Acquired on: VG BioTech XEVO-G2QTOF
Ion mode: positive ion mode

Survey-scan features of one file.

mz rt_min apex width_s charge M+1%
452.391 11.07 5.1e2 3 - -
653.264 11.07 4.4e2 1 - -
334.302 11.07 2.9e2 1 - -
378.329 11.08 5.8e2 2 - -
422.381 11.08 3.8e2 1 - -
103.956 11.08 3.6e2 3 - -
791.593 11.08 2.9e2 1 - -
112.086 11.08 2.7e2 2 - -
488.364 11.08 4.0e2 1 - -
352.317 11.08 6.4e2 1 - -
466.407 11.08 3.6e2 3 - -
653.257 11.08 2.8e2 1 - -
279.161 11.08 3.9e2 4 - -
151.097 11.08 2.8e2 3 - -
615.468 11.08 2.8e2 1 1 50
415.281 11.08 2.6e2 2 - -
547.364 11.08 5.8e2 2 1 27
508.420 11.08 2.7e2 1 - -
249.205 11.09 4.5e2 2 - -
466.381 11.09 3.0e2 1 - -
378.334 11.09 4.2e2 1 - -
694.179 11.09 3.9e2 1 - -
199.178 11.09 2.7e2 2 - -
130.159 11.09 2.7e2 2 - -
635.426 11.09 5.2e2 1 - -
780.247 11.09 3.8e2 1 - -
484.415 11.09 3.0e2 1 - -
693.192 11.09 5.6e2 1 1 52
679.448 11.09 4.4e2 1 - -
747.562 11.10 3.8e2 1 - -
354.295 11.10 3.1e2 1 - -
572.456 11.10 2.6e2 2 - -
615.407 11.10 3.0e2 2 - -
371.260 11.10 2.7e2 1 - -
399.303 11.10 5.8e2 1 - -
547.357 11.10 5.7e2 1 - -
796.257 11.10 3.1e2 1 - -
444.338 11.11 2.9e2 1 - -
592.387 11.11 3.0e2 2 - -
723.457 11.11 3.6e2 1 - -
422.385 11.11 2.8e2 1 - -
400.308 11.11 2.7e2 4 - -
333.291 11.11 2.6e2 1 - -
130.161 11.12 3.5e2 1 - -
361.228 11.12 3.6e2 1 - -
355.294 11.12 2.8e2 1 - -
572.462 11.12 3.3e2 1 - -
415.283 11.12 3.3e2 1 - -
510.424 11.12 3.5e2 1 - -
146.979 11.13 5.5e2 1 - -
444.337 11.13 3.3e2 1 - -
338.342 11.13 4.4e2 2 - -
391.288 11.13 4.1e2 1 - -
504.336 11.13 2.9e2 3 - -
703.543 11.13 4.2e2 1 - -
350.329 11.13 2.8e2 0 - -
215.126 11.14 2.9e2 1 - -
459.306 11.14 6.4e2 2 - -
795.254 11.14 3.8e2 1 - -
422.360 11.14 3.6e2 2 - -
592.392 11.14 2.7e2 1 - -
378.331 11.14 4.5e2 3 - -
723.467 11.14 4.2e2 4 1 44
187.124 11.14 3.4e2 2 - -
400.315 11.14 3.3e2 1 - -
591.377 11.15 5.2e2 1 - -
328.266 11.15 2.7e2 1 - -
249.207 11.15 3.4e2 2 - -
575.419 11.15 2.7e2 1 - -
591.399 11.15 4.3e2 1 - -
488.357 11.15 2.7e2 1 - -
614.504 11.15 4.3e2 1 - -
354.285 11.16 4.9e2 3 - -
130.158 11.16 3.6e2 3 - -
371.252 11.16 3.4e2 1 - -
149.022 11.16 6.3e2 3 - -
444.337 11.16 4.4e2 1 - -
575.410 11.16 3.8e2 1 - -
679.443 11.16 5.5e2 3 - -
273.167 11.16 5.1e2 2 - -
315.251 11.16 2.7e2 1 - -
547.349 11.16 3.5e2 1 - -
251.183 11.16 2.9e2 1 - -
527.432 11.16 5.0e2 2 - -
171.152 11.16 4.3e2 2 - -
439.386 11.16 2.8e2 1 - -
170.097 11.17 5.7e2 3 - -
391.285 11.17 3.8e2 3 - -
702.533 11.17 4.9e2 2 - -
112.088 11.17 2.8e2 2 - -
249.205 11.17 3.4e2 1 - -
229.142 11.17 4.8e2 1 - -
249.202 11.17 3.4e2 1 - -
679.423 11.17 3.0e2 1 - -
271.193 11.17 3.2e2 1 - -
207.159 11.18 2.8e2 1 - -
158.096 11.18 2.9e2 3 - -
115.085 11.18 2.6e2 2 - -
171.149 11.18 5.2e2 7 - -
702.546 11.18 4.4e2 1 - -
